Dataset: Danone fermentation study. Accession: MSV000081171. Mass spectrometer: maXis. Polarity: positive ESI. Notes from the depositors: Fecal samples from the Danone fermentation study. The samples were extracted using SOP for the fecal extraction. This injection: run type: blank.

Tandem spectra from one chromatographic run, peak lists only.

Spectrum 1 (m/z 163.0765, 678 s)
VS >50%: 163.0747. S 20-50%: 105.0357. M 5-20%: 107.9761, 115.9798, 117.9786, 122.9646, 130.9669, 131.9737, 139.9784, 143.9587. W <5%: 106.0367, 116.9667, 136.0776, 160.9739.

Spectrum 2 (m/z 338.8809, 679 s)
VS >50%: 337.1056. M 5-20%: 98.9829, 306.8586, 337.0631. W <5%: 239.8472, 247.8849, 260.1662, 262.8304, 272.8899, 294.2046, 294.9008, 296.8603, 303.8459, 311.8578, 315.3523, 319.3792, 324.3868, 332.8521.

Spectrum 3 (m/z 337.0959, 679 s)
VS >50%: 330.8513. S 20-50%: 98.9844, 312.8407. M 5-20%: 234.9147, 242.8557, 250.8767, 268.9002, 270.8783, 286.8847, 296.8598, 309.8538, 310.2260, 311.8991, 314.8820, 322.3923, 330.9005, 332.8457, 332.9057.

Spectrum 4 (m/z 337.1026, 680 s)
VS >50%: 337.1042. S 20-50%: 330.8468. M 5-20%: 312.8399, 331.8443. W <5%: 98.9846, 232.8728, 236.8770, 250.8805, 267.8807, 268.8912, 284.8811, 285.8952, 296.8582, 312.6720, 313.3354, 313.8430, 329.8476, 330.7968.

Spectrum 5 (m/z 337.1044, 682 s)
VS >50%: 337.1043. S 20-50%: 330.8472. W <5%: 98.9847, 254.9876, 258.9377, 266.3279, 267.8831, 268.8817, 271.8668, 278.8726, 282.8540, 285.8932, 286.8952, 287.8754, 306.9123, 312.1256, 312.8336, 314.8723.

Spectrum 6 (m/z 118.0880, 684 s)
VS >50%: 118.0872. M 5-20%: 85.9439, 102.9581. W <5%: 94.9427, 107.9501.

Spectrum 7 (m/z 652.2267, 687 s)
VS >50%: 337.1032. M 5-20%: 305.2751, 337.0644, 338.1100, 339.1206, 410.8269, 440.7937, 479.2768, 479.6978, 479.8265, 504.7137, 515.1924, 527.6680, 531.7709, 566.4648, 571.3220, 627.7415, 632.7207.

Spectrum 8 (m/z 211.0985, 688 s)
VS >50%: 149.0590. S 20-50%: 105.0350, 188.9220. M 5-20%: 84.9585, 106.0374, 118.9247, 124.0490, 143.9923, 170.9145, 180.0165, 191.9280, 193.9284, 204.9752, 206.9532, 211.1001. W <5%: 168.9310, 183.1110.

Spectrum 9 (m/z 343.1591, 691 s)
VS >50%: 163.0757. S 20-50%: 105.0328, 164.0805. M 5-20%: 277.8659, 315.0828. W <5%: 164.0579, 165.0888, 209.1902, 220.9234, 231.8645, 244.9830, 256.9446, 287.8598, 290.1361, 296.8670, 303.3733, 320.3855, 337.8050.

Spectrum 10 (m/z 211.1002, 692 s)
VS >50%: 149.0598. S 20-50%: 105.0329. M 5-20%: 89.0357, 113.9637, 123.0457, 143.9950, 149.0224, 150.0676, 152.0374, 160.9878, 170.9125, 176.9678, 181.9045. W <5%: 207.8659.

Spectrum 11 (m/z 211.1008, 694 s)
VS >50%: 105.0333, 149.0590. S 20-50%: 150.0635. M 5-20%: 105.0543, 121.0306, 122.1018, 123.0783, 149.0055, 170.9115, 186.9501, 194.9914, 196.0784, 204.9633. W <5%: 139.0731, 179.9038, 187.9133, 188.9202.

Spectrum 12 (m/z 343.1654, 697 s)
VS >50%: 163.0758. M 5-20%: 105.0340, 106.0364, 164.0813. W <5%: 98.9819, 149.0584, 162.9923, 187.1184, 192.8863, 238.8410, 265.0186, 288.8307, 294.8846, 299.0989, 300.8775, 302.8111, 317.8625, 320.8593.

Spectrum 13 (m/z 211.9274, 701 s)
VS >50%: 149.0589. S 20-50%: 105.0327. M 5-20%: 95.0482, 106.0385, 107.0710, 109.1068, 113.9646, 150.0659, 166.9210, 170.9164, 172.9525, 180.9085, 188.9280, 195.1297, 198.9520, 200.9227, 201.9859. W <5%: 77.0376.

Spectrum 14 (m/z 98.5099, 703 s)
VS >50%: 87.0045, 96.0104. M 5-20%: 88.0039, 95.0129.

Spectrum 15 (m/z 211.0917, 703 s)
VS >50%: 149.0583. S 20-50%: 105.0345, 170.9140, 188.9230. M 5-20%: 143.9954, 151.0746, 163.9652, 169.1259, 169.1687, 169.9769, 175.0953, 179.1044, 190.9722, 193.9330, 195.1403, 196.9355, 199.0487, 206.9358.

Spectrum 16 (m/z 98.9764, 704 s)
VS >50%: 87.0035, 96.0082, 97.0098. S 20-50%: 77.9970, 90.9463.

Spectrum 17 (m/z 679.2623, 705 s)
VS >50%: 365.1341. S 20-50%: 337.1055. M 5-20%: 105.0321, 314.8753, 323.8527, 337.0331, 337.0755, 366.1417, 506.4952, 526.9650, 591.1124, 597.1415, 618.9386, 619.3657, 627.8307, 638.0366, 649.3817, 673.7999.

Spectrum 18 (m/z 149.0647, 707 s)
VS >50%: 105.0328. M 5-20%: 84.9603, 106.0342, 106.9249, 121.9691, 132.9733. W <5%: 140.9525.

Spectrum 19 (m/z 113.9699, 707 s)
VS >50%: 90.9464. S 20-50%: 100.9423, 108.9577. M 5-20%: 82.0519, 85.0653, 89.9477.

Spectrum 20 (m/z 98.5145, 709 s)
VS >50%: 87.0050. S 20-50%: 77.9983, 96.0091.

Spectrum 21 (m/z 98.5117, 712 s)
VS >50%: 87.0044, 96.0094. S 20-50%: 88.0036. M 5-20%: 80.9724.

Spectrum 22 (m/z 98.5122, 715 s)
VS >50%: 87.0046, 96.0135. S 20-50%: 74.9530, 86.8681, 90.9467, 97.0097.

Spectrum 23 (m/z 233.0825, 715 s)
VS >50%: 233.0795. M 5-20%: 89.0584, 105.0317, 154.9348, 162.9000, 179.0065, 181.9178, 188.9316, 209.0635, 215.0196, 218.0749, 230.7826, 230.8681. W <5%: 113.9568, 118.9192, 207.0046.

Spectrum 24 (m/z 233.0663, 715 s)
VS >50%: 105.0337, 210.9361. S 20-50%: 115.9640, 154.9374, 160.9948, 163.8691, 170.9090, 179.0013, 180.0018, 180.9761, 198.0169, 207.0380, 211.9244, 214.9140, 215.0164, 215.9326, 229.9459.

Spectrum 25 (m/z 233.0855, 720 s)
VS >50%: 105.0337. S 20-50%: 81.0315, 136.9615, 160.9878, 163.0286, 170.9175, 172.1685, 174.9833, 207.0545, 209.0648, 218.0764, 229.9511. M 5-20%: 168.9784, 174.9984, 188.0908, 188.9254, 193.9237, 226.8940.

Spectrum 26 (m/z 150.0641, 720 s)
VS >50%: 105.0334, 150.0635. M 5-20%: 98.9989, 106.0363, 122.0113, 123.0796, 126.9740, 128.9941, 132.0037.

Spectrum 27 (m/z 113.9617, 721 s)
VS >50%: 113.9633. S 20-50%: 90.9468, 108.9591. M 5-20%: 83.0609, 99.0041, 100.0297, 100.9230, 100.9427. W <5%: 91.9454.

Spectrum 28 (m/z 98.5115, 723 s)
VS >50%: 77.9990, 87.0027, 96.0086.

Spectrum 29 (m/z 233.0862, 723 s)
VS >50%: 105.0329, 161.9923, 211.9365, 215.0371. S 20-50%: 149.0616, 158.9296, 164.9679, 170.9175, 193.9407, 205.9449, 208.9562, 208.9788, 209.0691, 210.0679, 210.9442, 219.0182, 222.0044. M 5-20%: 188.9246.

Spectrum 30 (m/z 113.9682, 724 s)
VS >50%: 90.9481, 113.9649. M 5-20%: 100.9439, 108.9592. W <5%: 97.0313, 105.9415, 109.9562.

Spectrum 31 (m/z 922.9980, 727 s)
VS >50%: 677.9761, 789.9897. S 20-50%: 247.9327, 321.9286, 565.9631. M 5-20%: 229.9224, 245.9377, 250.9132, 319.9344, 339.9398, 341.9344, 433.9429, 453.9508, 545.9556, 566.9518, 657.9708, 678.9736, 790.9946.

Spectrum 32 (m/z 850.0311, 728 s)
VS >50%: 808.0049. S 20-50%: 809.0043. M 5-20%: 90.9775, 105.0309, 267.9980, 288.0132, 299.9370, 330.9692, 393.0999, 436.7430, 436.9183, 523.9645, 563.9899, 583.9691, 625.6909, 655.9429, 675.9800, 793.3336.

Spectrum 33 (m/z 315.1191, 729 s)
VS >50%: 149.0599. M 5-20%: 105.0339, 150.0613. W <5%: 83.0859, 95.0466, 292.8942, 304.9222, 313.3239.

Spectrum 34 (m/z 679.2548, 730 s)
VS >50%: 365.1346. S 20-50%: 337.0992. M 5-20%: 105.0341, 149.0602, 163.0721, 224.9839, 265.9430, 314.8244, 338.1032, 366.1449, 404.8266, 452.7743, 473.3184, 580.9791, 649.6332, 651.5829. W <5%: 374.7363, 483.7850.

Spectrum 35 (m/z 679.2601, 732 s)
VS >50%: 365.1340. S 20-50%: 337.1029, 366.1444. M 5-20%: 244.0808, 336.7238, 338.1086, 352.8159, 365.1783, 404.7223, 420.7877, 442.8735, 479.9203, 529.8517, 589.8138, 604.6830, 612.7256, 622.5112, 659.6840.

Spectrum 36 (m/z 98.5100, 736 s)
VS >50%: 87.0043, 96.0093. S 20-50%: 95.0109, 97.0075. M 5-20%: 88.9525.

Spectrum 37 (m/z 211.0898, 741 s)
VS >50%: 149.0598. S 20-50%: 105.0340. M 5-20%: 84.9615, 97.9897, 106.0356, 150.0617, 155.0173, 169.1213, 174.9686, 175.1204, 193.1238, 195.9584. W <5%: 143.9989, 178.0961, 178.9970, 186.9648, 191.9366.

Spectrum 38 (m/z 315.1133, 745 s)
VS >50%: 149.0598. M 5-20%: 105.0348, 150.0635. W <5%: 268.8970.

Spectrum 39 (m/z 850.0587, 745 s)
VS >50%: 807.9993. S 20-50%: 850.0516. M 5-20%: 113.0238, 208.9673, 245.9327, 262.1434, 320.9373, 360.9334, 391.9298, 432.9225, 454.9234, 543.9656, 563.9688, 660.9664, 675.9903, 802.3389, 808.6686, 808.9896.

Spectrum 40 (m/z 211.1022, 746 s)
VS >50%: 149.0586. S 20-50%: 105.0346. M 5-20%: 77.0415, 83.9736, 95.0486, 106.0368, 149.0300, 168.9208, 170.9870, 175.0759, 180.9053, 184.9290, 186.9382, 193.1271, 193.9319.

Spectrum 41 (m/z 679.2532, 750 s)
VS >50%: 337.1056, 365.1356. S 20-50%: 338.1114, 366.1405. M 5-20%: 149.0568, 170.9734, 270.0781, 274.0583, 367.1400, 376.8498, 388.8525, 407.8240, 423.7104, 487.8487, 562.8679, 647.5287. W <5%: 278.8559, 357.8610.

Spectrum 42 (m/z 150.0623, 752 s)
VS >50%: 105.0351, 150.0618. M 5-20%: 105.0137, 106.0354, 121.0298, 122.0181, 131.9231, 132.0047, 144.9807.

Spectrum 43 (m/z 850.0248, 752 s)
VS >50%: 808.0048. S 20-50%: 809.0023. M 5-20%: 175.9861, 234.9721, 248.9195, 339.9418, 427.4985, 456.9966, 505.9218, 559.7490, 563.9688, 663.7538, 675.9792, 691.6543, 738.9643, 744.0383, 807.9315, 809.9866.

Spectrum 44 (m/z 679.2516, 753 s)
VS >50%: 337.1031, 365.1389. S 20-50%: 366.1390. M 5-20%: 277.1850, 326.9596, 338.1134, 347.8416, 363.2359, 365.0796, 367.1524, 384.7865, 464.8995, 509.3171, 541.3402, 574.5346, 627.8616, 655.2025, 662.0251.

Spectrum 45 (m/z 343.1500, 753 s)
VS >50%: 163.0753. S 20-50%: 105.0320. M 5-20%: 164.0818. W <5%: 98.9862, 106.0386, 149.0601, 150.0665, 162.9997, 180.9036, 182.9762, 184.0164, 213.0424, 216.0566, 261.8997, 267.9890, 286.0310, 312.3386, 320.8791.

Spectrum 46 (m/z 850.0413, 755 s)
VS >50%: 807.9993. S 20-50%: 675.9903, 850.0392. M 5-20%: 225.9340, 261.1090, 319.9077, 388.8107, 442.8297, 449.9747, 458.6828, 543.9603, 627.8810, 655.9771, 666.4144, 693.9937, 705.0639, 718.7417, 809.0040.

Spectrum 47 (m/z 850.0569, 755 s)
VS >50%: 807.9994. M 5-20%: 185.9483, 234.0851, 248.9133, 263.9427, 317.9280, 328.9153, 348.1050, 385.8222, 431.9517, 466.7001, 515.3115, 635.9285, 677.1375, 802.2095, 807.8973, 809.0065, 809.0399.

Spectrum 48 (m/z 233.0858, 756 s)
VS >50%: 105.0336, 206.0346, 209.0719, 215.0213, 218.0737. S 20-50%: 127.9639, 160.9892, 175.1229, 203.0155, 209.9369, 214.1295, 217.0303, 227.9525.

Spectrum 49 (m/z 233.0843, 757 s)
VS >50%: 160.9924, 178.9693, 178.9995, 184.0147, 207.0518, 209.0636, 216.0251. S 20-50%: 106.0380, 116.9533, 168.9655.

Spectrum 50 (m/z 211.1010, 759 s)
VS >50%: 149.0609. M 5-20%: 91.0503, 105.0322, 188.9240, 190.0142, 206.9373. W <5%: 84.9622, 97.0670, 102.9661, 107.0751, 123.0435, 150.0163, 153.0957, 163.0219, 165.0932, 170.9126, 200.8949, 201.0542.

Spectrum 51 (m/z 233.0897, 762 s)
VS >50%: 77.0342, 127.0045, 163.0251, 173.0452, 178.9939, 188.9294, 189.0404, 209.0656, 215.0238, 218.0756. S 20-50%: 150.9325.

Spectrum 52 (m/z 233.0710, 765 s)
VS >50%: 105.0322, 188.9263, 205.0443, 215.0230. S 20-50%: 77.0387, 131.9577, 145.9987, 163.0769, 180.9088, 190.9627, 191.9742, 208.9354, 209.0722, 211.9378, 227.9608.

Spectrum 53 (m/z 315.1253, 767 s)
VS >50%: 149.0597. M 5-20%: 105.0353, 150.0643. W <5%: 146.9963, 151.0638, 291.8994.

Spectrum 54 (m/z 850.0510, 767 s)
VS >50%: 808.0074, 850.0472. M 5-20%: 194.0009, 319.9350, 339.9607, 378.0165, 432.9472, 466.8366, 471.9601, 504.8033, 543.9678, 563.9641, 567.6989, 568.9691, 675.9792, 756.4663, 807.8969, 809.0222.

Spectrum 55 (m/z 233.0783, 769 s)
VS >50%: 233.0798. M 5-20%: 105.0336, 193.9347, 197.0122, 218.0729. W <5%: 102.9215, 103.0300, 106.0473, 160.0003, 193.0161, 207.1414, 209.9494, 213.9435, 215.0260, 216.1327, 221.0798, 227.9573, 229.0772.

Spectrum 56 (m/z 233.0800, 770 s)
VS >50%: 233.0801. M 5-20%: 197.0181, 210.0630, 218.0721. W <5%: 95.0447, 188.9216, 206.9285, 208.9952, 209.0321, 215.0258, 216.0283, 216.9582.

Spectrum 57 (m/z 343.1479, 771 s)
VS >50%: 163.0756. S 20-50%: 105.0344, 164.0786. W <5%: 89.0681, 132.9654, 149.0597, 150.0569, 150.9837, 162.9012, 197.0108, 238.8835, 261.8454, 282.9740, 302.8679, 305.0796, 316.9202, 317.8356, 324.2402.

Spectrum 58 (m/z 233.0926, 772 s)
VS >50%: 105.0308. S 20-50%: 150.9847, 161.0913, 191.0229, 198.0180, 201.0036, 209.9584, 210.9239, 211.9376, 215.0302. M 5-20%: 168.9446, 178.9954.

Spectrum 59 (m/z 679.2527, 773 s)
VS >50%: 337.1039, 365.1378. M 5-20%: 366.1487, 367.1473. W <5%: 106.0388, 149.0610, 160.9892, 232.0072, 250.9234, 338.1095, 511.9410, 518.2037, 529.4689, 540.8809, 556.1093, 564.2629, 618.7385, 626.6877.

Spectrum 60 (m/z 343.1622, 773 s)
VS >50%: 163.0754. S 20-50%: 105.0336, 164.0809. W <5%: 160.0919, 163.0504, 165.0751, 190.9576, 193.1562, 218.7644, 230.9541, 256.9147, 265.0115, 283.0128, 295.8127, 306.8545, 318.7991, 336.8551, 340.9233.

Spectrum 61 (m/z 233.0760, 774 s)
VS >50%: 233.0791. S 20-50%: 105.0366. M 5-20%: 123.0728, 168.9348, 186.9900, 195.0022, 208.9337, 215.0267, 224.8348. W <5%: 119.0864, 135.1180, 165.0917, 190.9629, 191.9351, 209.0623, 213.9384, 216.0277, 221.9653.

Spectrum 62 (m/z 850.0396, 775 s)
VS >50%: 807.9967. M 5-20%: 191.0938, 203.9677, 271.0368, 276.9872, 301.8237, 337.9341, 389.0008, 391.9448, 428.7416, 520.9517, 564.9723, 590.8606, 610.6487, 655.9757, 675.9854, 802.4743, 808.9990.

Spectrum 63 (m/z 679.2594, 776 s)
VS >50%: 365.1376. S 20-50%: 337.1076. M 5-20%: 267.7219, 316.8270, 337.0219, 338.1041, 366.1425, 406.8196. W <5%: 141.0903, 223.2440, 367.1279, 406.9229, 502.9886, 554.7175, 578.7884, 588.8375, 635.4386, 648.8782.

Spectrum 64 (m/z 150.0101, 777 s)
VS >50%: 105.0335. S 20-50%: 140.9539, 150.0117. M 5-20%: 91.9027, 106.0370, 121.9905, 122.0185, 126.9666, 131.0786, 132.0034.

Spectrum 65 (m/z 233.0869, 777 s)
VS >50%: 105.0347. S 20-50%: 100.9948, 133.9647, 144.1404, 145.0496, 161.9863, 178.0072, 197.0096, 207.9538, 209.0653, 209.2557, 210.9307, 218.0890. M 5-20%: 202.9552, 215.0215.

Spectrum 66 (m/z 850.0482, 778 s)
VS >50%: 808.0007. S 20-50%: 850.0560. M 5-20%: 163.0213, 215.0293, 232.9240, 267.0014, 334.1033, 369.9971, 388.9814, 401.0897, 530.7460, 543.9697, 601.7604, 663.4809, 670.9343, 675.9855, 693.9806, 809.0018.

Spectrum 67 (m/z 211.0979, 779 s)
VS >50%: 149.0598. S 20-50%: 105.0330. M 5-20%: 83.0836, 95.0427, 106.0371, 123.0470, 137.0647, 157.0301, 186.9313, 186.9634, 188.9215, 193.1640, 196.9653, 198.9586. W <5%: 186.9820.

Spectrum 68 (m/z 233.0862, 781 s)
VS >50%: 197.0117, 215.0232. S 20-50%: 77.0381, 105.0342, 118.9198, 174.0712, 179.0014, 180.0072, 186.0763, 195.0108, 201.9284, 211.9451.
